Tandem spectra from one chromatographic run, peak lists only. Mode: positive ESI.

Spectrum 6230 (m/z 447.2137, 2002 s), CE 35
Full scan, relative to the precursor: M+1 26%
[
349.193 1.00
429.149 0.27
]

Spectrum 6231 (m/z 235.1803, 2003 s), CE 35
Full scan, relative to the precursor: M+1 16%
[
86.072 1.00
87.072 0.50
151.004 0.03
166.095 0.27
]

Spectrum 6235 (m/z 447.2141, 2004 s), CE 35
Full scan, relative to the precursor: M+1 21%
[
349.209 1.00
429.143 0.28
]

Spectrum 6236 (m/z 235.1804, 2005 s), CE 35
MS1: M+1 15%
[
86.109 1.00
87.071 0.51
151.071 0.04
166.068 0.31
]

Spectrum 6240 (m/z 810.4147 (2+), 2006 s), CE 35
[
666.109 0.13
680.085 0.50
681.166 0.09
722.615 0.13
728.067 0.04
736.566 1.00
737.508 0.23
787.808 0.09
788.547 0.12
793.571 0.05
801.695 0.13
994.388 0.04
1065.449 0.07
1066.390 0.05
1164.461 0.19
1165.486 0.12
1221.560 0.09
1222.508 0.05
]

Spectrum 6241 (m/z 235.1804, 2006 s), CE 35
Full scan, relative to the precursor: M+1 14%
[
86.073 1.00
87.100 0.06
166.053 0.02
]

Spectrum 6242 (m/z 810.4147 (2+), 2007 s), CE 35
[
666.140 0.16
680.173 0.56
681.038 0.12
722.733 0.15
736.671 1.00
737.464 0.26
788.273 0.14
789.134 0.05
794.053 0.05
801.803 0.32
802.475 0.35
1065.371 0.07
1066.446 0.06
1164.500 0.17
1165.572 0.16
1166.535 0.05
1221.460 0.07
1222.473 0.09
]

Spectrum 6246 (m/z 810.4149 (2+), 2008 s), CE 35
[
665.795 0.09
666.566 0.13
679.801 0.43
680.547 0.51
722.581 0.19
736.351 1.00
737.145 0.89
788.024 0.23
789.030 0.08
793.662 0.11
801.857 0.24
994.311 0.07
1065.534 0.13
1066.452 0.08
1164.516 0.30
1165.499 0.20
1221.496 0.11
1222.504 0.09
]

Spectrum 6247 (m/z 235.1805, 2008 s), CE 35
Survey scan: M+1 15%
[
86.052 1.00
87.068 0.06
166.123 0.02
]

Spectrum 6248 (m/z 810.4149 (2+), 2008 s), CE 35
[
665.766 0.09
666.529 0.22
679.820 0.26
680.511 0.62
722.965 0.13
736.276 0.37
736.877 1.00
737.477 0.46
788.323 0.16
788.973 0.10
801.807 0.30
802.514 0.58
1065.446 0.09
1066.440 0.12
1164.413 0.21
1165.473 0.31
1166.486 0.09
1222.536 0.13
]

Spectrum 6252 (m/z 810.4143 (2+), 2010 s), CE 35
[
666.091 0.21
680.079 0.90
681.005 0.15
722.627 0.20
736.278 1.00
737.050 0.95
738.104 0.07
788.035 0.29
788.997 0.09
793.154 0.10
794.137 0.08
801.753 0.24
1065.427 0.14
1066.427 0.09
1164.443 0.34
1165.515 0.18
1221.479 0.13
1222.498 0.09
]

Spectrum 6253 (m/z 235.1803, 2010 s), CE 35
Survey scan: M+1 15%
[
86.042 1.00
87.053 0.06
166.159 0.02
]

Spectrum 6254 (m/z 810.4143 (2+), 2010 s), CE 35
[
666.116 0.14
680.102 0.58
681.008 0.12
722.799 0.14
736.104 0.06
736.709 1.00
737.540 0.19
788.176 0.16
788.996 0.05
793.466 0.07
802.071 0.54
802.950 0.06
1065.427 0.07
1066.466 0.06
1164.498 0.17
1165.509 0.15
1221.506 0.07
1222.551 0.07
]

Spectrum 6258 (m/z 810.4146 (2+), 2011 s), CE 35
[
666.112 0.21
680.091 0.83
681.004 0.13
722.666 0.24
736.404 1.00
737.123 0.95
788.163 0.26
789.133 0.06
793.588 0.09
801.934 0.23
994.364 0.07
1065.403 0.14
1066.439 0.07
1164.497 0.31
1165.465 0.20
1166.504 0.06
1221.627 0.11
1222.600 0.08
]

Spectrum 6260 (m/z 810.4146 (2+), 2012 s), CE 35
[
666.178 0.16
666.948 0.06
679.836 0.21
680.543 0.48
722.686 0.12
723.480 0.06
736.756 1.00
737.527 0.26
788.543 0.20
793.611 0.07
801.774 0.22
802.421 0.40
1065.446 0.07
1066.422 0.08
1164.476 0.16
1165.541 0.19
1166.523 0.07
1222.573 0.10
]

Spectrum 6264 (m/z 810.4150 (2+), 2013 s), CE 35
[
665.806 0.13
666.540 0.12
680.108 0.73
681.079 0.17
722.614 0.19
736.326 1.00
737.225 0.91
787.850 0.14
788.596 0.15
793.607 0.11
802.124 0.21
994.388 0.07
1065.443 0.13
1164.503 0.34
1165.508 0.20
1166.526 0.07
1221.436 0.10
1222.497 0.09
]

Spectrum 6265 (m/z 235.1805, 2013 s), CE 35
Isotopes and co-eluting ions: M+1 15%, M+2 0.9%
[
86.034 1.00
87.026 0.05
166.125 0.02
]

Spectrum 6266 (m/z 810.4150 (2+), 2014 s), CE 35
[
665.847 0.08
666.530 0.15
680.111 0.75
681.050 0.19
722.663 0.20
736.353 0.49
737.057 1.00
788.312 0.17
789.014 0.06
801.931 0.52
802.554 0.32
994.451 0.06
1065.480 0.10
1066.465 0.09
1164.483 0.24
1165.524 0.22
1221.566 0.10
1222.533 0.09
]

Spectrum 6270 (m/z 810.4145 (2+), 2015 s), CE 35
[
666.062 0.24
667.045 0.07
680.052 0.80
681.091 0.20
722.666 0.21
727.767 0.07
736.383 1.00
737.132 0.89
788.065 0.27
788.948 0.06
793.271 0.10
801.820 0.20
1065.491 0.11
1066.495 0.08
1164.462 0.33
1165.480 0.18
1221.453 0.12
1222.460 0.10
]

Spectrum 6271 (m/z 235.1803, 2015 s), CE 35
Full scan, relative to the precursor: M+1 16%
[
86.063 1.00
87.043 0.06
166.171 0.03
]

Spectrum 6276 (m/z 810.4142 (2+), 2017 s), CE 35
[
666.074 0.25
679.862 0.53
680.552 0.52
722.339 0.13
723.100 0.14
736.324 1.00
737.129 0.94
787.908 0.13
788.631 0.16
793.120 0.09
794.034 0.08
801.997 0.20
994.365 0.07
1065.479 0.12
1164.465 0.38
1165.494 0.16
1221.494 0.15
1222.546 0.08
]

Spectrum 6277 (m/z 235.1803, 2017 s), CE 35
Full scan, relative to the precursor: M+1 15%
[
86.082 1.00
87.122 0.06
166.162 0.02
]

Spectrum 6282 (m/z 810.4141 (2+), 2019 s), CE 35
[
665.821 0.11
666.522 0.13
679.859 0.46
680.548 0.42
722.391 0.11
723.103 0.12
736.314 0.86
737.080 1.00
787.781 0.13
788.573 0.17
793.315 0.08
794.082 0.06
801.701 0.21
1065.450 0.13
1164.423 0.32
1165.504 0.19
1221.479 0.13
1222.460 0.08
]

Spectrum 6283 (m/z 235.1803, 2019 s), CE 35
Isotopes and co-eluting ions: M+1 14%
[
86.054 1.00
87.063 0.06
166.103 0.03
]

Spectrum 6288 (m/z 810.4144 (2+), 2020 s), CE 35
[
666.008 0.13
680.067 0.50
681.059 0.11
722.402 0.07
723.055 0.08
736.585 1.00
737.512 0.19
788.009 0.15
788.977 0.05
793.539 0.07
801.742 0.12
1065.448 0.09
1066.475 0.05
1164.471 0.19
1165.521 0.10
1166.499 0.04
1221.552 0.08
1222.548 0.05
]

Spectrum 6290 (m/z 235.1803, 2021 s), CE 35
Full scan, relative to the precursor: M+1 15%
[
86.059 1.00
87.078 0.59
150.996 0.04
166.082 0.28
]

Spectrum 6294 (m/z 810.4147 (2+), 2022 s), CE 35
[
666.151 0.24
680.097 0.83
681.081 0.18
722.407 0.11
723.117 0.16
727.646 0.07
736.364 1.00
737.053 0.88
737.916 0.08
787.825 0.14
788.545 0.19
793.820 0.11
802.175 0.16
1065.430 0.14
1164.452 0.31
1165.506 0.19
1221.487 0.14
1222.533 0.10
]

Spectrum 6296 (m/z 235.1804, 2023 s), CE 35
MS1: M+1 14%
[
86.074 1.00
87.097 0.52
151.073 0.03
166.189 0.28
]

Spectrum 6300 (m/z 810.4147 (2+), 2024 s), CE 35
[
666.014 0.12
680.067 0.49
681.080 0.12
722.673 0.12
723.527 0.05
736.619 1.00
737.615 0.18
787.894 0.09
788.583 0.09
793.220 0.07
794.047 0.05
801.906 0.18
1065.422 0.09
1164.491 0.20
1165.468 0.14
1166.637 0.05
1221.612 0.09
1222.520 0.06
]

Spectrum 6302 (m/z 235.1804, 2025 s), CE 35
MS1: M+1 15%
[
86.064 1.00
87.046 0.50
151.110 0.03
166.191 0.22
]

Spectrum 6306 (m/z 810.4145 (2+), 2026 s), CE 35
[
666.068 0.12
680.056 0.49
681.089 0.09
722.565 0.11
728.230 0.05
736.613 1.00
737.573 0.16
788.084 0.14
793.187 0.06
794.035 0.05
801.769 0.12
1065.357 0.07
1066.456 0.04
1164.520 0.17
1165.470 0.11
1166.522 0.05
1221.534 0.07
1222.505 0.05
]

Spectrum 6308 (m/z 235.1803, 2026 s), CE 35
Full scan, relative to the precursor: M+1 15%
[
86.057 1.00
87.089 0.56
151.051 0.03
166.046 0.27
]

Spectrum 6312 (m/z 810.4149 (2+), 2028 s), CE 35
[
665.774 0.08
666.641 0.08
679.849 0.34
680.608 0.27
722.448 0.08
723.078 0.08
736.607 1.00
737.602 0.16
787.797 0.09
788.399 0.07
801.869 0.14
994.431 0.05
1065.414 0.07
1066.406 0.05
1164.436 0.17
1165.493 0.10
1221.511 0.10
1222.690 0.05
]

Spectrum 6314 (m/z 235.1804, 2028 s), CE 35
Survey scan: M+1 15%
[
86.081 1.00
87.057 0.44
151.077 0.03
166.048 0.24
]

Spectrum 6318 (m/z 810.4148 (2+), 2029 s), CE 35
[
666.064 0.10
680.046 0.46
681.057 0.11
722.472 0.08
723.156 0.06
727.774 0.04
736.598 1.00
737.563 0.16
787.841 0.09
788.618 0.07
793.547 0.07
801.729 0.12
1065.410 0.09
1066.433 0.04
1164.478 0.17
1165.448 0.10
1221.527 0.07
1222.505 0.05
]

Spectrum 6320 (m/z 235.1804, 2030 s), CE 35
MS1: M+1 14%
[
86.068 1.00
87.076 0.44
151.031 0.03
166.158 0.23
]

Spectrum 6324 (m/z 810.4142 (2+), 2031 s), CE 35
[
666.149 0.19
680.068 0.75
681.117 0.16
722.646 0.23
728.028 0.05
736.377 1.00
737.065 0.91
788.083 0.27
793.577 0.11
801.848 0.22
994.415 0.06
1065.455 0.13
1066.480 0.05
1164.448 0.29
1165.503 0.19
1166.494 0.07
1221.489 0.11
1222.486 0.10
]

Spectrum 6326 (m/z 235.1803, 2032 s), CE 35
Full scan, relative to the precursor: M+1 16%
[
86.057 1.00
87.039 0.50
151.065 0.03
166.062 0.23
]

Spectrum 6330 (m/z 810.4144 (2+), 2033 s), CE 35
[
666.082 0.18
680.035 0.67
681.070 0.18
722.380 0.11
723.096 0.13
736.444 1.00
737.109 0.64
737.987 0.07
788.106 0.23
793.582 0.08
801.757 0.20
994.363 0.06
1065.478 0.13
1066.544 0.07
1164.463 0.28
1165.531 0.19
1221.627 0.11
1222.636 0.06
]

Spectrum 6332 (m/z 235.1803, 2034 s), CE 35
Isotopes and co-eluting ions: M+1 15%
[
86.081 1.00
87.089 0.45
151.048 0.02
166.075 0.24
]

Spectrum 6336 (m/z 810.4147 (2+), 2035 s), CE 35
[
665.784 0.07
666.563 0.09
679.790 0.28
680.518 0.30
722.637 0.14
736.560 1.00
737.564 0.20
788.070 0.20
789.117 0.04
793.161 0.05
794.082 0.05
801.784 0.14
1065.434 0.07
1066.473 0.04
1164.430 0.17
1165.486 0.13
1221.441 0.06
1222.583 0.05
]

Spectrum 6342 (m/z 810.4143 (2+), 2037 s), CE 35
[
665.898 0.06
666.597 0.08
680.065 0.51
681.055 0.12
722.654 0.12
727.794 0.04
736.585 1.00
737.573 0.17
788.138 0.18
789.192 0.04
793.599 0.06
801.813 0.11
1065.360 0.07
1066.470 0.04
1164.519 0.19
1165.567 0.10
1221.502 0.07
1222.558 0.05
]

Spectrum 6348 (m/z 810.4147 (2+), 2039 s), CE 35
[
666.130 0.13
680.086 0.55
681.099 0.09
722.713 0.15
728.117 0.04
736.592 1.00
737.517 0.20
788.115 0.18
793.243 0.06
801.771 0.11
994.454 0.05
1065.426 0.08
1066.521 0.05
1164.440 0.20
1165.495 0.12
1166.540 0.04
1221.482 0.08
1222.518 0.05
]

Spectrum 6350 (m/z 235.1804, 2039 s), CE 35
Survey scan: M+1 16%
[
86.075 1.00
87.059 0.43
151.030 0.03
166.060 0.23
]

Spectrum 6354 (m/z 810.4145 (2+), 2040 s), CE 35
[
666.036 0.22
679.741 0.43
680.411 0.32
681.014 0.23
722.581 0.19
736.379 1.00
737.064 0.77
738.044 0.08
788.075 0.23
789.032 0.08
793.513 0.14
801.796 0.23
1065.455 0.13
1066.494 0.08
1164.477 0.33
1165.527 0.18
1221.485 0.14
1222.584 0.07
]

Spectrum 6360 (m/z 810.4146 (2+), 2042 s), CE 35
[
666.011 0.12
679.807 0.31
680.637 0.31
722.395 0.09
723.019 0.04
723.666 0.04
736.588 1.00
737.626 0.17
788.073 0.15
793.086 0.05
794.044 0.04
801.751 0.14
994.380 0.05
1065.460 0.09
1164.447 0.20
1165.532 0.12
1221.503 0.07
1222.475 0.05
]

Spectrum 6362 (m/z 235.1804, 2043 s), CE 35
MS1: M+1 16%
[
86.074 1.00
87.069 0.47
151.104 0.03
166.086 0.27
]

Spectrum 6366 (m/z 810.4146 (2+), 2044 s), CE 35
[
666.064 0.23
666.913 0.08
679.904 0.49
680.536 0.48
722.425 0.11
723.178 0.10
736.381 1.00
737.137 1.00
788.125 0.27
793.516 0.11
801.753 0.19
1065.385 0.12
1066.440 0.09
1164.494 0.32
1165.498 0.18
1166.517 0.07
1221.564 0.14
1222.543 0.07
]

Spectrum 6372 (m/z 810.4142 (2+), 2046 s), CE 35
[
666.108 0.12
680.026 0.52
681.103 0.11
722.568 0.14
727.997 0.06
736.591 1.00
737.604 0.23
788.182 0.14
793.246 0.09
794.215 0.04
801.783 0.11
994.532 0.04
1065.516 0.09
1066.449 0.05
1164.434 0.19
1165.493 0.14
1221.553 0.09
1222.541 0.06
]

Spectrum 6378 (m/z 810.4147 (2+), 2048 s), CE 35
[
665.848 0.14
666.613 0.13
680.107 0.86
681.113 0.14
722.615 0.25
736.325 1.00
737.062 0.96
738.078 0.07
788.182 0.26
793.082 0.10
801.849 0.24
1065.448 0.14
1066.507 0.09
1164.408 0.35
1165.505 0.20
1166.535 0.07
1221.500 0.12
1222.506 0.08
]

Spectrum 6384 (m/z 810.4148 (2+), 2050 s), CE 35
[
666.031 0.11
666.924 0.05
679.784 0.30
680.482 0.31
722.631 0.14
723.522 0.04
736.575 1.00
737.474 0.24
787.798 0.06
788.496 0.12
793.153 0.08
801.704 0.14
802.455 0.05
1065.485 0.10
1164.486 0.21
1165.515 0.10
1221.446 0.07
1222.490 0.05
]

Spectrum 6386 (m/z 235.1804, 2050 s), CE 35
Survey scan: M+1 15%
[
86.104 1.00
87.064 0.52
151.101 0.03
166.037 0.23
]

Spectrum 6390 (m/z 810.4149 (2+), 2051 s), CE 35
[
665.853 0.08
666.591 0.06
680.104 0.53
681.099 0.09
722.671 0.11
727.698 0.04
736.600 1.00
737.634 0.18
787.805 0.08
788.563 0.11
793.146 0.06
801.759 0.11
994.381 0.05
1065.451 0.08
1164.484 0.18
1165.539 0.13
1221.522 0.09
1222.591 0.05
]

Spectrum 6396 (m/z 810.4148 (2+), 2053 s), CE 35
[
665.878 0.09
666.538 0.07
679.791 0.27
680.556 0.30
722.595 0.11
728.044 0.05
736.595 1.00
737.618 0.18
788.103 0.17
793.154 0.06
801.778 0.11
994.377 0.04
1065.427 0.09
1066.474 0.04
1164.546 0.19
1165.578 0.12
1221.462 0.07
1222.575 0.05
]

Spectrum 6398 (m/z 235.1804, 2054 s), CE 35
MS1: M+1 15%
[
86.045 1.00
87.081 0.49
151.122 0.03
166.044 0.23
]

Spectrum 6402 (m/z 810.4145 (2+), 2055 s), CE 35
[
665.822 0.08
666.586 0.08
680.091 0.49
681.020 0.11
722.672 0.12
727.712 0.04
736.600 1.00
737.559 0.15
787.871 0.08
788.530 0.07
793.602 0.06
801.694 0.12
1065.478 0.08
1066.523 0.04
1164.476 0.18
1165.499 0.11
1221.452 0.08
1222.576 0.05
]

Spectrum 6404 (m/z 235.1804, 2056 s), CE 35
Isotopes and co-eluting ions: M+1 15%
[
86.096 1.00
87.053 0.48
151.134 0.03
166.063 0.22
]

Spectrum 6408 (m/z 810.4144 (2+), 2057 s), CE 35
[
666.080 0.25
680.046 0.84
681.068 0.14
722.636 0.24
736.342 0.69
737.017 1.00
738.048 0.08
787.910 0.14
788.660 0.14
793.229 0.09
801.369 0.08
802.025 0.23
1065.462 0.13
1066.424 0.08
1164.392 0.27
1165.436 0.19
1166.570 0.07
1221.482 0.12
]

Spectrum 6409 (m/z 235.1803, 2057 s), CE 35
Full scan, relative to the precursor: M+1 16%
[
86.082 1.00
87.063 0.05
166.132 0.02
]

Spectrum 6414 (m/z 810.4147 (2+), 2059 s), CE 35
[
666.099 0.14
666.945 0.04
680.042 0.53
681.006 0.10
722.628 0.11
736.591 1.00
737.693 0.18
787.769 0.09
788.519 0.11
793.527 0.06
801.770 0.15
1065.427 0.08
1066.475 0.04
1164.489 0.19
1165.523 0.13
1166.485 0.04
1221.547 0.06
1222.520 0.06
]

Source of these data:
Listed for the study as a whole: Jatropha curcas, blank sample
Mass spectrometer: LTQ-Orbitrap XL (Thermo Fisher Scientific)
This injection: tissue: fruit; dev stage: stage 2; isolate: KDRI2022_SE15_JC0002; organism: Jatropha curcas
Study: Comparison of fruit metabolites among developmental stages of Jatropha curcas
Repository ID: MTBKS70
